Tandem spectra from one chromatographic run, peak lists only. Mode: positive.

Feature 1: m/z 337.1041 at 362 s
337.1071 100
319.1851 7
292.2052 16
284.1986 12
276.2046 7
272.0622 4
253.9651 16
247.0788 10
240.0043 15
215.1843 11
211.1387 10
199.9690 20

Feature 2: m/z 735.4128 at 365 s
717.7371 50
717.3909 100
707.0598 53
650.3608 37
649.3625 42
643.3579 25
642.8754 31
635.8603 44
612.6774 25
569.3141 32
551.2911 26
550.2838 45
541.3316 29
502.2620 51
498.3852 26
487.2741 28
487.2450 46
478.2792 27
433.2013 38
418.2177 36
412.2570 30
411.2622 65
409.2108 25
403.1995 28
388.2177 37
387.7193 28
378.2378 26
364.1894 28
334.2567 26
334.1711 37
327.1739 29
313.1967 27
312.1910 61
180.0657 27

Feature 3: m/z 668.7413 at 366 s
623.3656 10
607.8519 8
583.3769 12
582.3600 10
575.4998 7
527.3184 36
496.3133 10
485.9823 7
468.3249 7
455.7778 19
455.2724 47
428.2529 24
424.2565 9
413.2777 8
412.2639 23
411.2607 100
410.2359 10
400.2475 7
398.7450 14
397.2427 9
388.2351 7
387.2190 12
383.2696 7
371.2438 9
369.2382 7
356.2198 12
337.1028 17
329.1784 9
328.2192 9
326.2069 50
325.1869 9
312.1946 30
227.1377 16
213.1182 8
200.1534 10
199.1432 10

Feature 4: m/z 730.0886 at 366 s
722.4415 20
704.4166 17
703.4095 15
703.3746 17
649.3511 13
642.8753 21
642.3763 18
623.3724 19
586.3219 14
544.3294 13
543.8062 24
525.2964 16
505.2404 16
490.2693 13
487.2894 39
486.7850 46
477.7823 15
468.7682 19
444.7619 24
444.2614 31
426.7456 15
425.2726 21
424.2502 14
413.2679 16
412.2585 22
411.2615 100
409.2124 18
397.2439 25
395.2390 14
387.7141 14
326.2045 51
313.2664 14
312.1902 78
227.1377 39
199.1785 14
199.1455 18

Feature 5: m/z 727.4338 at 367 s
722.4536 11
703.3765 12
649.3469 12
642.8708 9
642.3714 9
623.3798 6
605.3177 7
604.3156 13
600.3516 6
599.8533 6
586.3094 6
568.2943 8
543.8110 16
543.3187 14
524.3045 9
510.3366 6
496.3153 5
487.7853 12
487.2868 20
486.7867 35
477.7729 7
469.2706 5
444.2565 8
412.2635 34
411.2585 100
388.2245 8
387.7142 23
387.2233 13
369.6996 6
337.1005 6
326.2042 43
313.1925 9
312.1905 38
227.1343 21
213.1203 6
199.1447 16

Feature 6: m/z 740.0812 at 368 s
737.6171 96
736.6072 91
723.4534 40
722.4175 38
722.0622 43
721.7328 100
712.3932 47
712.0677 47
710.2761 38
703.3994 44
691.9104 38
642.3771 47
610.8446 51
586.3120 49
568.8380 36
568.2888 46
550.2839 69
545.7893 42
532.2673 40
502.2597 48
486.7848 63
478.2657 37
470.3006 39
469.7681 40
467.1790 37
445.2680 44
411.2799 37
387.2162 41
383.2108 84
382.1978 59
369.7052 80
364.1888 43
334.1790 68
313.1935 57
312.1921 83
236.1432 46

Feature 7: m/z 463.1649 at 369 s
446.3459 6
429.3437 8
421.3232 4
418.3296 6
412.1304 12
409.0731 5
407.1023 100
380.3014 5
372.2833 13
365.3395 5
361.2763 7
359.1497 5
358.1156 9
355.1430 8
353.0416 8
352.0522 15
351.0403 92
340.2499 13
308.9383 6
308.2978 9
308.1296 8
300.9832 6
287.1019 8
275.0087 39
269.1545 5
264.9131 6
252.9670 9
213.9703 7
212.0135 13
198.0869 5

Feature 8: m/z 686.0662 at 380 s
683.3917 16
681.4343 26
623.3478 22
581.3585 17
572.3420 21
561.8437 17
561.3478 23
555.3510 28
541.3358 88
530.3194 17
529.8134 25
519.3204 35
515.8128 15
473.7731 24
473.2774 26
470.2921 33
468.3137 15
462.7788 20
462.2779 37
456.2718 15
442.2674 70
425.2542 38
424.2564 100
411.2573 56
371.2322 23
370.2458 16
357.2192 28
343.1969 65
326.2094 21
325.1860 60
312.1961 50
284.2071 18
270.1824 39
256.1674 72
199.1462 17

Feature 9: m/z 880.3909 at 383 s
880.3931 100
878.5244 23
820.3654 16
786.0917 13
780.1011 9
777.2836 9
751.4864 10
696.4298 9
695.4114 18
694.4335 12
693.3910 9
660.2211 10
643.8115 12
636.6577 8
635.2144 18
610.3607 21
609.3011 9
593.3631 11
575.5102 9
536.9973 8
526.2802 8
510.0149 10
508.3195 10
467.2765 14
423.9335 12
400.0815 11
399.2486 11
395.2676 65
383.2266 24
379.2269 11
378.2368 9
312.1908 9
296.2001 36
283.0120 8
215.0895 12
176.1427 10

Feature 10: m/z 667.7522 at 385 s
591.9341 16
583.3900 30
581.3613 28
561.8532 16
551.9623 19
542.3373 19
541.3290 80
523.3145 17
508.3077 37
463.2789 29
462.7802 46
462.2793 77
455.2770 15
443.2820 17
442.2585 21
439.3004 15
424.2565 34
412.2595 16
411.2584 100
406.7652 17
405.7619 18
396.2550 15
383.2612 21
372.2381 19
371.2240 15
355.2426 17
343.1981 26
327.2142 18
326.2053 76
325.1928 15
312.1866 39
310.2092 23
296.1959 23
284.1958 18
227.1407 31
205.0557 19

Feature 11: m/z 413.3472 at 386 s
413.3517 100
411.2076 14
410.2579 11
396.0094 8
395.3488 9
376.1786 8
357.1930 16
355.3012 10
354.3040 62
353.3247 13
349.2161 9
339.2094 15
332.1358 7
330.2055 10
329.9503 10
328.2187 10
327.1617 10
311.3091 16
310.3025 13
305.1767 12
280.3069 18
271.1841 19
268.2510 16
267.0406 18
261.1712 8
260.1606 14
257.2662 12
255.2643 12
242.8275 19
239.0572 18
236.1475 14
233.0363 19
232.9438 8
231.0799 16
185.1171 15
175.1207 22

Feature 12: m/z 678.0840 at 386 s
623.3804 28
612.3801 14
581.3636 16
579.5383 18
568.8616 27
555.3588 46
541.3165 22
526.3209 15
525.8323 25
472.3179 18
469.7902 16
469.2979 57
462.7713 13
462.3226 22
456.2883 29
443.2652 16
424.2538 18
413.2627 20
412.7608 16
412.2566 18
411.2605 100
411.1813 17
410.2009 20
406.2719 13
378.9961 14
370.2553 14
369.2493 21
357.2171 14
327.2058 21
326.2134 46
312.1914 51
286.1799 25
244.1749 14
227.1378 15
211.1463 17
199.1399 17

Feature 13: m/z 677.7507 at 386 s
623.3875 17
581.3649 26
569.3734 19
568.3635 18
565.1448 15
556.3519 17
555.3448 33
541.3372 49
532.3339 23
487.9610 17
470.2980 29
469.7816 19
469.2894 38
462.7777 23
462.2817 40
456.2787 17
442.2939 20
439.2729 17
424.2510 39
421.2358 15
413.2547 16
412.7809 27
412.2580 35
411.2614 100
406.2561 22
396.6727 17
387.2188 18
370.2582 18
369.2479 32
327.2244 22
326.2051 98
312.1900 29
298.2014 17
284.1965 31
270.1801 16
227.1401 40

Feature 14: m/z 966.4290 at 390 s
966.4346 100
964.4225 7
922.0173 11
907.3966 7
906.4025 17
903.2492 9
888.1921 7
875.4351 6
846.3784 12
837.0991 7
833.5051 6
809.7465 7
800.1462 6
769.2910 8
755.4091 9
754.4266 8
724.0659 6
663.9479 8
648.1801 6
637.9539 6
626.9768 9
605.6155 7
577.1573 9
565.1879 7
559.1727 10
533.1301 6
530.5566 6
514.2271 7
507.2464 7
451.2242 6
414.2296 8
408.0463 6
404.2630 7
342.2316 9
283.2240 7
282.8352 9

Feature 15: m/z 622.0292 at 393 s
622.0233 100
603.5536 9
602.3251 8
583.0184 4
569.3865 7
565.0945 7
561.0523 11
560.8848 13
560.0118 5
558.0181 14
549.1070 7
540.0042 16
525.1108 8
524.3551 9
510.2711 4
496.1892 10
494.4445 12
485.3620 8
485.1772 10
471.0608 6
455.9910 21
445.1665 8
439.1785 12
439.0035 5
432.7282 4
392.0635 13
391.0139 5
389.6766 9
386.8827 6
371.9522 8
337.0884 7
314.9639 5
294.9536 11
277.2050 6
253.0814 5
223.1509 6

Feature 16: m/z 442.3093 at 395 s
439.3585 11
436.9945 5
397.1108 5
384.2111 5
380.3105 14
379.2247 6
366.0659 7
364.9250 9
362.2005 19
358.1407 5
345.2027 5
344.2106 26
343.2081 100
334.1961 7
322.0588 8
308.8657 6
302.1981 4
301.1462 5
298.7559 5
273.8318 5
273.1711 6
266.1602 30
265.1601 66
259.8743 9
259.1668 5
257.1926 14
247.0812 5
245.0843 6
226.0381 6
212.8878 7
207.1168 7
207.0990 7
205.1292 9
173.1035 5

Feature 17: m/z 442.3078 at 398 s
440.3592 8
419.1719 10
401.1703 7
398.1038 5
396.2248 7
363.9619 5
361.1543 5
344.2027 30
343.2044 51
321.1843 5
312.0714 11
304.9866 7
296.0628 9
290.8264 6
282.9774 7
281.1423 5
280.3120 11
280.2603 6
267.1544 6
266.1631 5
265.1581 100
249.0854 12
229.0967 6
223.1077 14
215.9003 9
212.8969 13
210.1474 5
177.9924 10
165.0784 13

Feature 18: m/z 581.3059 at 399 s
581.3076 100
578.4030 4
566.1605 4
555.1188 11
540.2289 4
539.3685 6
495.2360 5
491.0090 4
481.3779 5
461.2628 8
457.1531 7
435.2979 6
434.1657 4
420.2895 4
409.1960 4
403.2560 8
385.0798 4
356.6888 4
351.0412 4
346.8355 4
339.1591 5
338.9742 4
337.1000 3
331.8980 4
325.1983 5
318.8355 4
279.1277 8
270.8794 6
264.0218 6
238.9845 8
237.0333 5
229.1544 7
225.1092 4
222.9659 6
210.1288 6
209.1549 5

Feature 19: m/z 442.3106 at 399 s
430.1371 15
426.3095 16
421.1701 7
419.1840 13
416.8511 7
401.1538 9
379.3449 13
373.1979 17
368.8784 10
367.1457 8
349.2966 8
344.1045 11
343.2039 100
334.7643 11
278.1887 16
273.0951 9
267.1584 32
266.2525 9
266.1526 26
265.1578 87
247.2001 14
236.1518 13
235.1266 13
235.1011 17
232.9152 5
227.1567 14
207.1152 7
205.0964 9
180.9823 11

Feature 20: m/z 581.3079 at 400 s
581.3110 100
579.2974 8
548.2384 7
545.0992 7
529.2883 7
502.1377 10
495.8700 9
441.1077 11
429.1602 12
400.1844 13
399.0989 11
393.8513 11
379.2014 11
376.2458 10
372.8255 10
372.6942 7
369.1615 10
364.2243 11
338.1155 19
337.1022 13
337.0180 11
336.9398 10
325.2689 13
325.0395 14
320.7491 10
314.8792 16
307.1487 14
283.0956 13
270.1790 9
268.1534 13
259.1700 9
256.9537 10
254.9197 9
251.1819 13
206.0853 11
200.1488 12

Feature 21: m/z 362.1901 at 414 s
362.1909 100
359.2451 14
337.2031 15
317.0604 10
284.1915 5
281.1622 9
272.1378 10
257.1224 15
256.1205 18
246.1268 15
243.1368 17
232.1103 12
230.0987 4
215.0872 12
205.1227 9

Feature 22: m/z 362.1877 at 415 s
362.1910 100
354.1256 11
346.2225 6
345.2277 12
345.2011 7
345.1561 10
343.2160 8
341.1121 10
336.1131 9
306.9460 8
300.1201 10
272.1157 13
271.1380 8
270.1160 10
269.2765 4
264.9079 10
251.0924 12
246.1239 13
230.0970 6
230.0173 14
187.1495 10

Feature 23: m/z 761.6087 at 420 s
761.6118 54
759.6141 13
758.6107 10
757.4524 7
741.3992 8
727.4381 6
714.9074 8
685.5646 6
677.3936 7
673.5261 10
672.5177 12
671.5322 16
639.8644 6
595.8469 6
577.5082 12
576.5128 8
575.4999 100
505.3908 7
499.3855 13
498.3757 35
487.2780 8
480.3641 18
454.2360 11
415.2792 6
393.2449 7
375.2580 9
355.9201 10
354.1868 6
338.3098 6
337.2701 10
323.1555 7
236.1517 9
230.8122 7
223.1253 7
217.1614 9
184.0809 15

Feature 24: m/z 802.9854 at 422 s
723.4866 12
722.4476 40
710.4387 12
709.4479 14
708.4263 33
671.7003 8
662.2828 10
651.4412 8
639.3942 8
638.3989 14
637.3893 36
629.5058 10
624.3658 14
623.3850 32
609.4080 8
597.0591 8
553.3358 8
552.0979 8
539.3207 12
538.3325 19
519.3608 8
481.1475 9
453.2694 21
446.0447 8
439.2544 25
413.2672 7
412.2600 11
411.2583 100
406.1431 9
396.3423 11
388.2529 9
387.2244 12
383.1886 12
326.2149 14
195.1008 8
184.0748 11

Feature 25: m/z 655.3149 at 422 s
655.3156 24
650.2405 11
639.2751 11
636.4642 13
622.0273 9
614.0143 11
604.4149 10
600.2457 17
599.2516 53
596.8479 10
591.3087 10
585.2957 10
544.1921 36
543.1882 100
487.1258 14
466.0970 10
457.0495 8
405.2203 10
381.2469 12
380.2378 10
376.3296 10
370.1890 9
369.1807 57
347.1485 11
337.1492 11
319.2575 8
313.1177 29
267.0604 8
264.9721 11
263.1420 9
247.2053 8
231.0783 12
202.1413 8
190.1257 14
181.0274 15
177.0858 9

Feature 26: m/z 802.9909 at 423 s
800.8950 17
800.5817 20
789.9164 17
783.0754 15
724.4636 14
723.4387 27
722.4439 63
708.4200 30
666.4153 15
638.3971 20
637.3966 22
624.3727 20
623.3949 41
605.5407 18
603.8461 21
553.3421 22
552.5133 20
552.3416 33
548.4777 13
539.2975 15
538.3301 35
529.7587 14
510.3209 26
505.7606 14
465.0191 19
412.2623 26
411.2653 100
383.2610 15
378.1537 16
373.2162 22
368.2122 17
326.2091 38
301.1672 16
293.9783 13
207.0981 16
205.0356 17

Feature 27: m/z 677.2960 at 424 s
677.2928 100
622.2383 9
621.2345 8
620.2106 7
600.2363 7
579.4028 8
577.5195 9
575.4977 6
552.3346 7
541.3445 6
539.1423 6
535.3141 6
533.2396 8
519.2028 6
491.3629 7
489.9549 7
485.1602 6
479.8858 6
409.1921 8
374.2378 7
370.1843 7
367.1632 10
365.1295 11
354.8571 9
348.2942 6
333.2415 8
326.2002 8
323.2022 8
317.2512 8
308.0846 7
291.2350 7
244.9386 6
240.1196 6
239.2400 6
199.1419 9
172.8778 11

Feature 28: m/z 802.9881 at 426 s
745.4703 8
736.4496 13
724.4496 9
723.4424 38
722.4402 71
709.4287 22
708.4323 21
667.4085 8
666.4114 13
655.3019 9
651.4068 9
638.4041 15
637.3884 39
624.3812 11
623.3712 18
620.4802 9
609.3604 9
581.3613 9
553.3474 14
552.3354 26
551.5477 8
538.3210 9
524.2987 9
510.3301 14
497.3205 8
467.2822 12
454.2735 25
453.2704 74
412.2569 25
411.2607 100
405.1771 8
397.2421 9
354.1971 22
327.2112 9
326.2101 41
199.1502 21

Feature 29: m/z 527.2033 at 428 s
527.1987 100
525.0359 6
524.3831 6
521.1404 8
490.3087 6
465.2411 7
455.3773 7
452.8890 7
449.1655 7
447.2181 6
444.2746 7
430.2600 7
408.1499 10
396.0894 8
395.1400 7
392.1476 8
391.1593 9
377.3170 10
372.8297 8
351.2515 6
346.2051 6
345.1228 7
341.2873 7
341.2036 6
339.2979 6
329.1981 11
295.2011 7
288.1838 7
262.9010 6
245.0928 8
223.1796 8
217.1095 8
213.1103 6
193.1172 6
184.0736 16
183.1169 6

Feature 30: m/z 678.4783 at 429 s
676.3334 29
657.0399 27
623.1897 37
611.3248 23
591.2697 30
573.1630 35
527.2220 30
526.3001 29
525.8085 25
523.1760 24
491.1020 24
489.1453 27
486.7028 35
477.2451 33
470.2410 42
451.2413 31
445.2073 24
419.0341 37
407.3134 23
382.2422 33
367.1651 27
364.1727 40
347.1726 24
344.1706 51
338.2155 42
331.2274 33
293.8533 29
292.2314 39
291.2309 100
283.1549 42
274.8729 50
266.8210 30
248.2089 35
247.2165 33
244.1436 32
235.1271 24

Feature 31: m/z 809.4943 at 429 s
809.4822 19
807.4963 28
805.4548 14
737.4661 27
736.4707 50
723.4435 41
722.4427 42
708.4343 20
684.1062 12
651.4070 55
643.1074 18
638.3870 18
637.4088 22
623.5811 13
595.3961 17
581.3589 59
566.3607 33
496.3201 17
468.2960 13
467.2809 74
453.2644 26
452.7612 13
425.2742 17
422.0540 13
412.2562 13
411.2594 100
397.2438 34
387.2174 21
369.2375 13
368.2188 17
354.2101 12
341.2534 13
341.2233 20
326.2023 42
319.2296 12
213.1203 16

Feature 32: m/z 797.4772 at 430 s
760.5988 9
722.4747 11
696.5668 8
695.4471 9
686.4882 7
637.3958 26
627.1011 7
599.2668 7
590.1062 7
584.6431 7
552.3276 11
552.1543 7
497.2549 7
484.9930 8
462.9483 8
453.2704 24
439.2589 10
426.8592 8
412.2729 7
411.2598 100
397.2505 8
396.2640 10
387.2207 11
385.1634 9
342.2428 7
339.2161 8
328.2122 7
327.2174 10
326.2089 73
325.1956 10
313.1966 7
312.1938 16
303.8958 8
298.1995 7
241.1254 7
175.0990 7

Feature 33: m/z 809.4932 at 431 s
807.5067 28
766.4889 4
737.4634 10
736.4600 29
724.4522 15
723.4490 27
722.4409 100
676.8898 5
652.3950 7
651.4064 41
639.4050 9
638.3909 22
637.3907 60
624.3797 6
623.3776 18
581.3636 11
566.3492 24
553.3375 7
552.3398 25
524.3140 5
503.8257 4
497.3054 9
496.3070 20
468.2894 13
467.2878 22
454.2734 9
453.2721 34
412.2628 30
411.2580 92
387.2254 11
369.2111 4
368.2178 8
354.2064 6
327.2204 5
326.2048 25
312.1877 9

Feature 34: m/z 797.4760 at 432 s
754.2718 7
737.8390 10
722.4385 8
713.5322 6
711.4364 6
694.4442 6
673.1584 7
660.3216 7
637.3975 35
624.3826 6
623.3713 32
561.2688 6
552.3311 17
523.8368 7
513.1924 8
485.2438 6
456.2862 6
456.1031 8
453.2668 33
449.2058 7
443.2131 7
432.1924 7
412.2640 7
411.2571 88
405.7180 6
404.9853 7
387.2227 9
383.2628 6
354.2038 6
326.2047 100
325.2233 7
312.1909 26
311.1643 6
258.8087 8
227.1377 14
184.0720 11

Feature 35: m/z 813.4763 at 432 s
811.4418 7
809.5073 7
808.5067 12
807.4988 37
736.4583 10
724.4628 10
723.4488 34
722.4438 73
651.4062 11
639.3945 10
638.3887 38
637.3892 67
624.3685 7
623.3768 13
620.3705 9
596.3775 9
595.3814 8
581.3634 21
553.3484 8
552.3364 25
525.3015 6
511.3317 7
467.2841 25
454.2753 9
453.2694 45
413.2648 6
412.2611 41
411.2591 100
397.2448 10
387.2320 9
369.2238 7
327.2120 13
326.2051 27
313.1945 7
312.1925 17
298.2144 8

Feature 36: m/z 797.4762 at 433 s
713.7856 17
712.5175 14
711.5328 21
657.3914 12
656.4979 12
637.3902 42
599.4940 13
587.2897 11
565.5280 12
552.3361 30
519.0670 14
517.4029 13
499.7428 17
496.3060 15
479.2631 14
455.2737 20
453.2732 27
453.2107 11
441.0847 17
440.1262 14
435.2189 16
425.2278 15
419.2013 12
418.2076 14
414.6801 13
411.2591 100
403.7476 26
395.2460 13
358.1685 12
348.0833 12
337.2050 12
326.2061 47
257.0795 16
251.1468 12
234.0644 13
199.1380 13

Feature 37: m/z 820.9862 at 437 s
819.4573 83
805.4318 9
723.4498 19
722.4467 28
694.4681 11
655.6149 9
651.3932 12
638.3969 13
637.3875 67
596.3701 13
595.3829 18
553.3356 24
552.3320 32
511.3273 9
510.3247 22
469.3072 10
467.2965 13
455.2737 14
454.2732 44
453.3291 9
453.2672 100
426.2792 10
425.2670 13
413.2660 9
412.2654 17
411.2610 41
410.2126 13
368.2215 18
354.1997 22
348.1860 12
327.2127 17
326.2098 54
312.1912 21
241.1168 30
227.1375 11
184.0800 14

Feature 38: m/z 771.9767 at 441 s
769.5983 7
742.7981 6
737.4658 16
736.5126 6
736.4554 26
723.4502 7
722.4474 12
711.6312 7
708.8885 7
680.4408 9
651.4069 26
637.3635 8
623.3655 13
595.3775 6
590.5056 6
581.3682 18
575.4982 7
567.3510 13
566.3552 17
500.2128 7
496.3127 28
475.3728 6
467.2888 31
453.2670 7
439.2879 9
429.1267 7
412.3000 6
412.2599 25
411.2599 100
397.2377 8
368.2175 22
360.1916 7
327.2062 20
326.2036 31
255.1322 7
210.9522 9

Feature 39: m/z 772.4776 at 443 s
739.4240 14
722.4454 56
689.5486 14
688.5134 13
687.5063 20
651.4023 48
639.4029 25
638.3954 15
637.3834 50
631.5882 13
581.3609 20
567.3505 19
552.3365 38
542.0106 13
511.3288 14
510.3288 28
497.3156 14
468.2789 16
467.2787 27
454.2648 16
453.2950 18
453.2634 18
433.7104 18
412.2521 35
411.2574 100
397.2396 17
381.7218 14
369.2517 14
368.2114 43
327.2083 16
326.2056 84
312.1853 26
255.1356 18
199.1395 14
185.1302 13
184.0738 16

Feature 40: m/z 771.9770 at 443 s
769.3893 18
750.0267 19
736.4589 30
723.4376 22
722.4359 39
681.4468 22
676.9026 21
652.4086 21
651.4084 19
639.3981 18
637.3810 47
595.3785 31
579.5421 24
577.9540 17
566.3810 19
553.3413 28
552.3395 17
542.8519 17
512.3338 18
503.3411 21
496.3163 20
468.2906 26
467.3091 32
453.2839 25
413.2652 36
412.2656 28
411.2608 100
386.2031 17
369.2578 26
368.2149 57
355.2347 22
326.2177 29
325.2378 20
312.1909 35
233.0901 19
184.0727 25

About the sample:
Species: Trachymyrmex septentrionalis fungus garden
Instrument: maXis
Method: C18 reversed phase, ESI, maXis Q-TOF
Material: fungus garden
Extract: dichloromethane/methanol
Dataset: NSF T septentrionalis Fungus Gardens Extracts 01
